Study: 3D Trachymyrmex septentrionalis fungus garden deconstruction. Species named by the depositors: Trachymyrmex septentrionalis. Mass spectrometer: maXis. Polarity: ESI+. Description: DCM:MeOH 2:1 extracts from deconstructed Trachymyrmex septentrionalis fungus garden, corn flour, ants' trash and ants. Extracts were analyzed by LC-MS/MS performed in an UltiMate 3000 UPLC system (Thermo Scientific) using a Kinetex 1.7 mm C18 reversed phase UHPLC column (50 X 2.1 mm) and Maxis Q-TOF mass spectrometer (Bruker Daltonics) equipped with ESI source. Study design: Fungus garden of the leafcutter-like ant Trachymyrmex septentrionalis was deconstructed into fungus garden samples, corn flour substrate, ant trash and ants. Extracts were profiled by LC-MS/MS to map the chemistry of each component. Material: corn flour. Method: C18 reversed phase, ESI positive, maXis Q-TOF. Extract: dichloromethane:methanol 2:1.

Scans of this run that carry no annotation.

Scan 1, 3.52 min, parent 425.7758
strong (>30%): 123.1156 202.1090
medium (5-30%): 102.0951 107.0876 145.0526 183.1149 202.0808 222.8962 245.1487 284.1912 284.6866 285.1885 346.1604 425.7722

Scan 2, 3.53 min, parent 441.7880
strong (>30%): 102.0936 123.1160 202.1064 216.1244
medium (5-30%): 120.0583 159.0698 193.1360 228.1223 246.1517 284.1844 285.1904 325.0361 334.7307 406.3050

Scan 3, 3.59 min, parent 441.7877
strong (>30%): 177.0571 202.1083 216.1224 265.1588
medium (5-30%): 123.1192 145.0322 203.1103 217.1270 228.1250 284.1880 286.1939 302.1959 324.2213 385.2728

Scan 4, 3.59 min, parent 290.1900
strong (>30%): 123.1179 145.0517 202.1076
medium (5-30%): 99.0425 102.0931 159.0646 162.0810 203.1161 245.1532
weak (<5%): 103.1026 195.0288 228.1156 246.1220 251.1584

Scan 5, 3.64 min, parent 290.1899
strong (>30%): 202.1072 208.1478 209.1256 218.1257
medium (5-30%): 99.0468 102.0932 123.1178 145.0501 159.0677 203.1093 210.1351 219.1282 228.1278 274.1952

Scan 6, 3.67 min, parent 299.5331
strong (>30%): 123.1189 145.0497 202.1084 216.1227
medium (5-30%): 95.0884 102.0932 116.1070 176.0982 198.1905 227.1374 245.1454 255.1620 271.1644 284.1834

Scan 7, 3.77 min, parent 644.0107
strong (>30%): 602.0192 644.0095
medium (5-30%): 204.9831 393.9765 455.9880 540.0084 562.0062 582.0186 602.9908 603.0302 619.9111 637.9749 639.9717 640.9983

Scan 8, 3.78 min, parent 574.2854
strong (>30%): 159.0657 216.1217 360.1644
medium (5-30%): 99.0472 102.0940 123.1208 168.0004 176.0907 202.1088 217.1273 313.0993 337.1993 353.9535 361.1734

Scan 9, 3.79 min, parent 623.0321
strong (>30%): 477.9881 540.0059 558.0163 623.0310
medium (5-30%): 289.9442 331.9547 351.9613 393.9705 413.9753 415.9720 455.9869 457.9832 475.9935 541.0074

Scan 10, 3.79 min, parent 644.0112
strong (>30%): 602.0208 644.0067
medium (5-30%): 280.9755 331.9619 477.9925 515.1572 518.0085 538.0222 540.0088 582.0086 603.0312 604.0199 637.9771 639.9692

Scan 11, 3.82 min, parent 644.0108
strong (>30%): 602.0198 644.0135
medium (5-30%): 145.0269 207.0653 518.0026 538.0181 542.0128 562.0165 562.0491 582.0306 603.0168 617.9588 637.9758 641.0088

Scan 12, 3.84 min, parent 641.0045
strong (>30%): 602.0250
medium (5-30%): 540.0226 603.0325 622.0286 641.0050
weak (<5%): 131.0719 172.0814 298.1250 521.0083 549.2027 562.0244 582.0037 583.0070 637.9703

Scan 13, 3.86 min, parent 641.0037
strong (>30%): 602.0211
medium (5-30%): 266.9042 517.9971 582.0075 603.0222 622.0305 641.0015
weak (<5%): 147.1142 207.0727 370.0339 393.9783 539.9525 583.0149 604.0271

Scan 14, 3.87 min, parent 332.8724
strong (>30%): 123.1193 145.0527 202.1079 216.1233
medium (5-30%): 115.0467 118.0874 124.1186 159.0703 162.0782 217.1286 227.1373 228.1303 245.1528 331.1973

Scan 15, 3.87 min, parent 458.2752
strong (>30%): 258.1700
medium (5-30%): 101.0275 123.1177 145.0522 201.1123 202.1111 203.1102 218.1426 259.1710 284.1867 458.2805
weak (<5%): 99.0462 184.1239 241.1485

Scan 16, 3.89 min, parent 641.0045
strong (>30%): 602.0245
medium (5-30%): 541.0155 582.0216 603.0292 604.0286 641.0005
weak (<5%): 276.9492 279.0315 318.0004 348.1566 517.9984 519.9886 540.0002 619.9476

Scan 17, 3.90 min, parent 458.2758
strong (>30%): 202.1063
medium (5-30%): 99.0445 102.0944 123.1186 145.0509 177.0556 189.0765 201.1191 203.1106 258.1688 259.1750 331.2224 355.2033 458.2774

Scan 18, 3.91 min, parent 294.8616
strong (>30%): 102.0923 123.1194 202.1081 216.1217
medium (5-30%): 145.0505 159.0646 184.1727 203.1141 227.1368 228.1219 238.1103 245.1501
weak (<5%): 165.0852 249.1133

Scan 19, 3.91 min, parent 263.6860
strong (>30%): 102.0944 120.0579 123.1190 145.0486 202.1102
medium (5-30%): 103.0975 122.0599 134.0180 146.0757 147.0596 161.1332 172.9927 228.1176 261.1493

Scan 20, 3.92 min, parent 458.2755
strong (>30%): 202.1084
medium (5-30%): 102.0884 123.1180 145.0483 161.0149 162.0812 177.0610 187.0603 207.1038 216.1240 228.1275 258.1752 297.0232 358.2357

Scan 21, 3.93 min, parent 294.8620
strong (>30%): 202.1093
medium (5-30%): 102.0931 123.1190 128.1063 145.0494 159.0654 216.1243 227.1396 245.1492
weak (<5%): 124.1224 146.0600 228.1311 257.2469 293.1439

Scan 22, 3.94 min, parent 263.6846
strong (>30%): 145.0504 202.1087
medium (5-30%): 95.0892 99.0477 102.0930 116.1100 121.1025 123.1162 128.1088 162.0750 203.1138 245.1544
weak (<5%): 160.0572 209.1605

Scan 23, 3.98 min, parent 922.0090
strong (>30%): 922.0095
medium (5-30%): 158.1156 161.0599 190.0547 207.0650 214.0465 261.1285 301.1136 446.0942 622.0336
weak (<5%): 192.0699 298.1953 342.9482 569.1059

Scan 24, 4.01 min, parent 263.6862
strong (>30%): 123.1188 202.1079
medium (5-30%): 101.0242 102.0900 116.1101 128.1115 145.0510 193.1373 201.0095 203.1166 228.1240 245.1422
weak (<5%): 119.0896 175.1031

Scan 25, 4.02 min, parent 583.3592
strong (>30%): 216.1247 369.2394
medium (5-30%): 123.1193 159.0653 168.1403 202.1078 217.1260 242.1388 369.1983 370.2454 558.0170 583.3523
weak (<5%): 212.9971 438.2356

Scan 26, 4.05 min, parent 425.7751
strong (>30%): 202.1081 203.1141 285.1852
medium (5-30%): 123.1163 145.0524 184.1400 227.1408 245.1499 284.1823 284.6891 327.2323 331.2097 367.2543 384.7385

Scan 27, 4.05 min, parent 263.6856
strong (>30%): 202.1084
medium (5-30%): 102.0215 102.0983 123.1175 144.0672 145.0505 147.0820 172.9934 178.9540 179.1060 184.1696 188.9376 206.0442 227.1389

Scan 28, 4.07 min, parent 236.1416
strong (>30%): 136.0542 142.1236
medium (5-30%): 138.0514 143.1255
weak (<5%): 96.0210 98.0229 121.0706 123.1192 124.1123 128.9873 134.0826 137.0569 163.0760 236.1434

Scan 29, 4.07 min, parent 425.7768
strong (>30%): 123.1205 202.1078
medium (5-30%): 106.0532 110.0984 162.0750 214.1378 216.1225 284.1881 284.6878 285.1896 331.2178 367.2671 384.7488 385.2313

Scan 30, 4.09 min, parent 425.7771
strong (>30%): 202.1078
medium (5-30%): 95.0891 96.0895 123.1213 145.0497 166.1632 184.1353 197.1383 203.1063 285.1806 295.1582 327.2331 345.7369 384.7230

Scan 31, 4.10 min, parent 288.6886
strong (>30%): 202.1087
medium (5-30%): 98.0627 99.0510 102.0934 121.0139 123.1189 130.0661 141.1306 145.0476 153.0215 162.0788 203.1132 223.0944 228.1202

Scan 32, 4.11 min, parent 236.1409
strong (>30%): 136.0501 142.1236
medium (5-30%): 95.0875 98.9852 133.0651 134.0398 138.0502 143.1204 144.1378 201.0522 208.9494

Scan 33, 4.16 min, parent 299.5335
strong (>30%): 145.0488 202.1089 216.1233
medium (5-30%): 99.0442 102.0932 116.1047 120.0596 122.0573 123.1188 142.1237 159.0641 162.0811 228.1255 245.1529

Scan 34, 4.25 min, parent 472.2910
strong (>30%): 202.1091 216.1232 258.1699 371.2160
medium (5-30%): 123.1205 145.0514 159.0640 201.1124 217.1253 284.1895 324.2159 331.1894 372.2215 472.2968

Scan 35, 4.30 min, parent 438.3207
strong (>30%): 298.2001 338.2309 339.2353 438.3184
medium (5-30%): 195.1387 202.1119 299.2029
weak (<5%): 123.1202 137.0780 149.1245 281.1720 364.2486 382.2504 420.3060

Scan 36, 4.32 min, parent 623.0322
strong (>30%): 477.9890 540.0057 558.0161 623.0322
medium (5-30%): 289.9426 331.9538 351.9598 393.9706 413.9763 415.9719 455.9861 457.9805 475.9930 541.0078

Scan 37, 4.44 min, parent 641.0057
strong (>30%): 602.0229
medium (5-30%): 540.0117 562.0048 582.0218 603.0283 637.9724 641.0096
weak (<5%): 246.9838 253.9709 317.0420 351.9520 518.0021 538.0095 605.0687

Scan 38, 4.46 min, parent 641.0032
strong (>30%): 602.0327
medium (5-30%): 216.1203 267.0876 296.9957 321.0123 374.9294 429.1795 477.1044 539.9944 562.0423 582.0573 603.0062 603.0538 612.8483

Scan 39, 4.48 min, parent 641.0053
strong (>30%): 602.0197
medium (5-30%): 216.1227 339.2109 518.0036 540.0031 582.0199 603.0223 641.0079
weak (<5%): 166.1637 207.0644 275.1039 385.1786 446.9987 456.0136

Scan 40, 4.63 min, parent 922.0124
strong (>30%): 922.0078
medium (5-30%): 136.0808 196.0623 200.0801 217.0772 251.1229 259.1745 301.1393 305.1815 316.0660 369.2043 657.2415 677.9462 732.2287

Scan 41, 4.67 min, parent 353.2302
strong (>30%): 202.1094 353.2295
medium (5-30%): 102.0929 123.1186 145.0497 159.0687 176.1065 185.0410 195.0955 284.1802 301.0310 351.1369
weak (<5%): 303.1679 313.1965

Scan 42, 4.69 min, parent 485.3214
strong (>30%): 116.1086
medium (5-30%): 123.1170 128.0684 142.1223 198.1832 219.0123 263.1646 269.0762 283.0893 312.1956 316.2164 387.1989 388.1995 391.1775

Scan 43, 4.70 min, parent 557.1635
strong (>30%): 145.0303 177.0551
medium (5-30%): 169.0532 178.0545 387.2055 441.1589
weak (<5%): 98.0641 109.0286 145.0088 175.0473 226.1555 259.0868 300.1238 301.0784

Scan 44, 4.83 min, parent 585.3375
strong (>30%): 123.1173 202.1089 324.2181 371.2165 585.3320
medium (5-30%): 115.0361 124.1218 145.0521 203.1107 216.1234 228.1244 325.2214 372.2117 558.0126

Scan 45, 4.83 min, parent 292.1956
strong (>30%): 202.1087
medium (5-30%): 102.0981 107.0878 123.1204 124.1203 144.0675 145.0484 147.0887 151.1165 159.0695 170.0934 203.1131 216.1237 277.2172

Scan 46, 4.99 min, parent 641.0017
strong (>30%): 602.0253
medium (5-30%): 184.1467 216.1190 374.7416 415.1742 540.0085 603.0280 622.0410
weak (<5%): 135.0215 166.9982 367.1573 538.0068 543.0887 582.0146

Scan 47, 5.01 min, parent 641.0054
strong (>30%): 602.0230
medium (5-30%): 216.1251 540.0093 582.0186 603.0258 640.9991
weak (<5%): 110.0971 315.8585 331.2219 457.9970 476.9827 518.0045 562.0308 583.0198

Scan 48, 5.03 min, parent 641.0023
strong (>30%): 602.0228
medium (5-30%): 146.9977 342.2525 540.0100 603.0225 641.0021
weak (<5%): 202.1062 217.0460 284.1654 320.9675 373.9638 435.2839 478.0074 563.0171

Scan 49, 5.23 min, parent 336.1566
strong (>30%): 124.1145 136.0540
medium (5-30%): 123.1170 137.0580 138.0500 139.0546 202.1062 242.1374
weak (<5%): 140.1457 141.1519 203.1100 261.1021 277.1014 299.0837

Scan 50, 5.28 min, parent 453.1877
strong (>30%): 453.1847
medium (5-30%): 102.0926 107.0723 143.0304 167.0289 190.9670 202.1090 219.1780 252.1274 255.1009 319.1083 321.1060 356.0768 357.0068

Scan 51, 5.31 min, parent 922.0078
strong (>30%): 922.0137
medium (5-30%): 110.0754 196.1491 211.1426 213.1077 226.1170 246.1369 257.1271 307.1460 311.1711 368.1555 489.2021 622.0264 644.0131

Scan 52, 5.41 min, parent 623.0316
strong (>30%): 477.9906 540.0069 558.0184 623.0318
medium (5-30%): 289.9439 331.9539 351.9603 393.9714 413.9768 415.9719 455.9873 457.9820 475.9938 541.0099

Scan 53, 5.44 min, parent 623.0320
strong (>30%): 477.9895 540.0049 558.0178 623.0303
medium (5-30%): 289.9438 331.9532 351.9591 393.9694 413.9770 415.9711 455.9861 457.9858 475.9937 541.0090

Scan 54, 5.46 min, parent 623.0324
strong (>30%): 477.9899 540.0057 558.0159 623.0314
medium (5-30%): 289.9439 331.9536 351.9601 393.9705 413.9770 415.9735 455.9871 457.9828 475.9940 541.0095

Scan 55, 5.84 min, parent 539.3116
strong (>30%): 483.2477
medium (5-30%): 104.1089 146.9819 359.2496 484.2412
weak (<5%): 128.0369 193.1424 245.1158 261.1003 306.2454 313.2839 337.2815 502.2607 502.3002

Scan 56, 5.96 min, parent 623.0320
strong (>30%): 477.9897 540.0053 558.0167 623.0319
medium (5-30%): 289.9438 331.9531 351.9601 393.9695 413.9763 415.9732 455.9862 457.9853 475.9931 541.0084

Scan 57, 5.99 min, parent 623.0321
strong (>30%): 477.9892 540.0068 558.0159 623.0322
medium (5-30%): 289.9444 331.9543 351.9615 393.9706 413.9755 415.9728 455.9884 475.9944 541.0098
weak (<5%): 457.9809

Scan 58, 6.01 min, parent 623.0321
strong (>30%): 477.9892 540.0063 558.0167 623.0323
medium (5-30%): 289.9429 331.9539 351.9609 393.9700 413.9772 415.9724 455.9860 457.9835 475.9938 541.0107

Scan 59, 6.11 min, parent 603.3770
strong (>30%): 307.1438 319.2233
medium (5-30%): 159.0036 247.1764 301.2196 308.1436 317.2055 320.2214 321.2341 325.1553 335.1957 345.1884 423.2741 441.2780

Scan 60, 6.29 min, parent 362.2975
strong (>30%): 102.0934 123.1175 283.2643 302.1977 340.3203
medium (5-30%): 103.0966 128.1062 184.1720 202.1112 203.1160 284.2674 303.2001 341.3220 362.2927

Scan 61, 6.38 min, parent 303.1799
strong (>30%): 155.0207 171.0142
medium (5-30%): 121.0098 153.0090 156.9975 172.0165 221.1002 237.0964
weak (<5%): 97.1067 137.0084 140.1445 157.0231 239.1217 301.1462

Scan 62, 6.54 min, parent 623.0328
strong (>30%): 477.9892 540.0060 558.0159 623.0316
medium (5-30%): 289.9426 331.9525 351.9618 393.9699 413.9775 415.9729 455.9876 457.9831 475.9927 541.0094

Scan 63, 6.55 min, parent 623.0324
strong (>30%): 477.9887 540.0063 558.0164 623.0316
medium (5-30%): 289.9444 331.9525 351.9600 393.9707 413.9771 415.9734 455.9861 457.9824 475.9930 541.0093

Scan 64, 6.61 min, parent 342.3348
strong (>30%): 283.2621
medium (5-30%): 202.1106 284.2653
weak (<5%): 108.0788 123.1155 145.0504 159.0441 189.9955 203.0763 258.1689 259.0880 311.2902 313.2917 340.3831

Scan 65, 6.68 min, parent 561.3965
strong (>30%): 561.3966
weak (<5%): 111.0447 136.0589 201.1145 202.1138 215.0622 261.9586 290.8353 296.1770 363.1623 375.2055 447.1885

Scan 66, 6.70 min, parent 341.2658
strong (>30%): 341.2651
medium (5-30%): 258.1731 283.2616
weak (<5%): 102.0957 105.0757 123.1163 163.0308 219.1010 227.0311 240.2350 282.3153 295.2999 307.2639 323.3460

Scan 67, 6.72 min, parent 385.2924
strong (>30%): 385.2906
medium (5-30%): 114.1279
weak (<5%): 109.0654 116.1070 120.0604 122.0587 128.1072 139.1196 189.0461 211.1444 282.3168 283.2575 285.1780 338.3232

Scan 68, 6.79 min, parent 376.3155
strong (>30%): 202.1088 311.2938 368.3509 369.3595 376.3195
medium (5-30%): 123.1192 140.1402 141.1536 184.1717 202.0792 203.1151 216.1201 302.1983 366.3319

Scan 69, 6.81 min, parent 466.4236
strong (>30%): 309.2773 366.3342 466.4275
medium (5-30%): 102.0927 283.1707 310.2823 310.3081 326.3086 367.3372
weak (<5%): 123.1156 135.1168 185.1757 327.3017 410.3556

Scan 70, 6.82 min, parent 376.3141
strong (>30%): 202.1100 311.2957 368.3518
medium (5-30%): 102.0937 123.1202 140.1464 302.1931 324.2129 341.2410 343.2161 366.3369 373.2210 374.2633 376.3155

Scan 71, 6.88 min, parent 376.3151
strong (>30%): 102.0939 123.1165 202.1083 302.1961 311.2944 368.3517 369.3551 376.3180
medium (5-30%): 140.1463 145.0516 184.1715 203.1060 312.3039 341.2422

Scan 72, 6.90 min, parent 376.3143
strong (>30%): 102.0935 123.1195 202.1081 302.1975 311.2937 368.3513 376.3166
medium (5-30%): 103.0962 128.1060 145.0511 184.1698 303.1992 312.3010 369.3540

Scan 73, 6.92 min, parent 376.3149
strong (>30%): 102.0927 123.1186 302.1955 311.2951 368.3511
medium (5-30%): 103.0964 202.1073 284.1832 303.2042 312.2966 369.3563 376.3108
weak (<5%): 124.1200 128.1069

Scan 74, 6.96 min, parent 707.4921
strong (>30%): 707.4899
medium (5-30%): 129.0547 140.1438 149.1339 174.0567 211.1045 219.0962 221.2078 233.1669 282.3225 341.1974 623.3907 644.0146 704.4711

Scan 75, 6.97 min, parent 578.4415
strong (>30%): 364.3192 575.4116 576.4136
medium (5-30%): 102.0937 123.1166 307.2624 308.2672 365.3245 578.4343
weak (<5%): 115.0395 128.1082 324.2914 366.3298 390.3327

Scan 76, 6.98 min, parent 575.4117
strong (>30%): 575.4127
medium (5-30%): 364.3200
weak (<5%): 102.0951 123.1191 307.2640 324.2958 365.3192 390.3279 393.2096

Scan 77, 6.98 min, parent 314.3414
strong (>30%): 314.3399
medium (5-30%): 202.1080 230.1402 296.3308 297.3362
weak (<5%): 137.1360 141.0232 147.0569 147.0807 219.1395 241.0740 296.1432 312.3701

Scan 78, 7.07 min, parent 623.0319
strong (>30%): 477.9896 540.0063 623.0316
medium (5-30%): 331.9547 351.9608 393.9699 413.9792 415.9720 455.9856 457.9834 475.9936 541.0107 558.0177
weak (<5%): 353.9544

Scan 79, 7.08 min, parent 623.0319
strong (>30%): 477.9893 540.0060 558.0155 623.0318
medium (5-30%): 289.9434 331.9539 351.9591 393.9697 413.9766 415.9706 455.9875 457.9834 475.9924 541.0093

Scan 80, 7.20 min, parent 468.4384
strong (>30%): 311.2930 368.3507 468.4392
medium (5-30%): 102.0947 312.2980 328.3212 369.3555
weak (<5%): 123.1166 184.1701 313.3020 329.3204 354.3360 370.3506 412.3736

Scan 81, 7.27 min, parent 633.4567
strong (>30%): 633.4542
medium (5-30%): 335.2186 613.4418 631.4535
weak (<5%): 235.1385 301.2120 317.2218 319.2222 336.2235 353.2358 354.2333 519.2610 614.4580 630.4428

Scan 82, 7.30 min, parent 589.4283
strong (>30%): 589.4275
weak (<5%): 166.1632 173.1160 184.1695 198.1381 231.2167 284.1867 284.3252 305.2401 305.2652 306.1645 368.3509 395.3741 411.3633

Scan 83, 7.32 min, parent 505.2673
strong (>30%): 136.0518 502.3777 503.3829
medium (5-30%): 138.0523 162.0699 501.3741
weak (<5%): 102.0960 109.1031 125.1201 128.1100 202.1096 222.1258 237.0794 491.1193

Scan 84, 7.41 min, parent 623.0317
strong (>30%): 477.9884 540.0057 558.0157 623.0315
medium (5-30%): 289.9438 331.9532 351.9588 393.9696 413.9769 415.9721 455.9872 457.9841 475.9942 541.0105

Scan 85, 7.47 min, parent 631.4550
strong (>30%): 195.0973 319.2221 335.2171 629.4350 631.4530
medium (5-30%): 235.1317 301.2101 317.2081 318.2053 320.2230 336.2233 353.2290
weak (<5%): 326.2054 611.4321

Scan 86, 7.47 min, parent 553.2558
strong (>30%): 553.2507
medium (5-30%): 138.1301 164.1167 201.1622 419.1915 435.3226 550.6233 551.5839
weak (<5%): 95.0892 123.1204 211.0871 319.1125 319.2230 329.2316

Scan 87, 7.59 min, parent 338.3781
strong (>30%): 338.3758
weak (<5%): 102.0940 107.0650 128.1138 145.0523 149.1390 202.1242 211.1070 212.1365 214.1068 231.2158 281.2126 320.2878 336.3719

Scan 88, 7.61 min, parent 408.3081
strong (>30%): 178.1201 250.1789
medium (5-30%): 122.0586 136.0748 151.0771 154.0984 164.1046 192.1335 206.1257 206.1529 221.1722 248.1573 251.1799 266.1723

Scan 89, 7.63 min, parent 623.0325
strong (>30%): 477.9888 540.0067 558.0165 623.0320
medium (5-30%): 289.9430 331.9522 351.9593 393.9707 413.9768 415.9709 455.9859 457.9813 475.9943 541.0087

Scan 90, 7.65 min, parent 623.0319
strong (>30%): 477.9897 540.0063 623.0319
medium (5-30%): 289.9430 331.9551 351.9585 393.9711 413.9782 415.9727 455.9883 457.9803 475.9941 541.0089 558.0175

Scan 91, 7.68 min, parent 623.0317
strong (>30%): 477.9895 540.0052 558.0176 623.0317
medium (5-30%): 289.9429 331.9527 351.9597 393.9697 413.9760 415.9718 455.9859 457.9798 475.9936 541.0089
